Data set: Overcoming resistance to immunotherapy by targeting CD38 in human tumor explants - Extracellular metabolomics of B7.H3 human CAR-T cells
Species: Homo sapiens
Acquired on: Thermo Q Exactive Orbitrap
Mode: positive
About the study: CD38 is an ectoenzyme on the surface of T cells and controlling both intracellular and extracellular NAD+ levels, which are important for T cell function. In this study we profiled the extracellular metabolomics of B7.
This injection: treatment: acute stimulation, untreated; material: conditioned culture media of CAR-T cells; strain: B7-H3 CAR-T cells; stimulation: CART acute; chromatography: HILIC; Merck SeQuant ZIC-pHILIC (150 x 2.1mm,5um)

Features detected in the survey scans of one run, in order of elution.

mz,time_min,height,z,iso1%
834.286,17.85,7.2e5,-,-
594.834,17.85,7.0e5,-,-
823.295,17.85,6.8e5,-,-
168.954,17.85,6.5e5,-,-
918.269,17.85,5.5e5,-,-
554.815,17.87,1.3e6,-,-
750.303,17.87,5.2e5,-,-
634.851,17.89,5.4e5,-,-
357.909,17.89,5.2e5,-,-
248.931,17.89,5.1e5,-,-
209.973,17.89,4.4e5,-,-
340.860,17.91,9.2e5,-,-
128.940,17.91,6.8e5,-,-
128.966,17.91,6.2e5,-,-
358.918,17.92,1.2e6,-,-
128.949,17.98,4.0e6,-,-
130.958,18.00,4.0e6,-,-
736.750,18.02,7.7e5,-,-
128.949,18.04,2.4e6,-,-
524.821,18.04,2.0e6,-,-
546.804,18.04,1.7e6,-,-
692.785,18.04,1.5e6,-,-
608.803,18.04,1.4e6,-,-
652.767,18.04,1.3e6,-,-
436.841,18.04,1.3e6,-,-
630.785,18.04,1.2e6,-,-
714.767,18.04,1.1e6,-,-
754.785,18.04,9.1e5,-,-
780.713,18.04,6.4e5,-,-
816.786,18.04,5.9e5,-,-
820.731,18.04,5.3e5,-,-
776.767,18.04,4.8e5,-,-
900.768,18.04,4.4e5,-,-
568.785,18.06,3.6e6,-,-
670.804,18.06,1.6e6,-,-
608.777,18.06,1.5e6,-,-
674.748,18.06,1.1e6,-,-
732.804,18.06,1.0e6,-,-
838.766,18.06,6.8e5,-,-
798.750,18.06,6.2e5,-,-
922.750,18.06,5.6e5,-,-
140.972,18.06,5.2e5,-,-
502.839,18.10,2.2e6,-,-
312.892,18.10,1.8e6,-,-
480.857,18.10,1.7e6,-,-
586.822,18.10,1.6e6,-,-
542.858,18.10,1.6e6,-,-
648.822,18.10,1.3e6,-,-
374.867,18.10,1.2e6,-,-
814.723,18.10,5.2e5,-,-
770.760,18.10,5.1e5,-,-
710.822,18.10,4.2e5,-,-
418.857,18.12,4.0e6,-,-
224.913,18.12,3.3e6,-,-
440.839,18.12,3.0e6,1,7
268.902,18.12,2.7e6,-,-
330.877,18.12,1.5e6,-,-
584.759,18.12,1.4e6,-,-
564.840,18.12,1.4e6,-,-
518.813,18.12,9.8e5,-,-
228.910,18.12,9.7e5,-,-
562.777,18.12,8.4e5,-,-
708.759,18.12,8.4e5,-,-
686.777,18.12,8.0e5,-,-
144.922,18.12,7.9e5,-,-
664.796,18.12,7.4e5,-,-
730.742,18.12,6.8e5,-,-
624.750,18.12,6.7e5,-,-
690.722,18.12,6.3e5,-,-
464.819,18.12,5.7e5,-,-
668.741,18.12,5.3e5,-,-
748.777,18.12,4.9e5,-,-
478.795,18.14,3.5e6,1,6
518.787,18.14,1.7e6,1,11
602.795,18.14,7.4e5,-,-
646.759,18.14,6.8e5,-,-
456.813,18.15,1.4e6,-,-
540.796,18.15,9.1e5,-,-
580.814,18.15,6.5e5,-,-
702.751,18.15,5.1e5,-,-
640.751,18.15,4.1e5,-,-
494.769,18.17,1.9e6,-,-
434.831,18.17,1.9e6,-,-
202.892,18.17,1.1e6,-,-
496.832,18.17,1.1e6,-,-
328.866,18.17,8.5e5,-,-
534.761,18.17,8.0e5,-,-
412.848,18.17,7.6e5,-,-
600.733,18.17,7.2e5,-,-
624.777,18.17,6.7e5,-,-
240.886,18.17,6.7e5,-,-
534.787,18.17,5.9e5,-,-
556.769,18.17,5.5e5,-,-
346.851,18.17,5.2e5,-,-
574.806,18.17,5.0e5,-,-
662.733,18.17,4.2e5,-,-
496.767,18.17,4.1e5,-,-
388.804,18.19,3.6e6,1,4
350.848,18.19,2.5e6,-,-
428.797,18.19,2.5e6,1,5
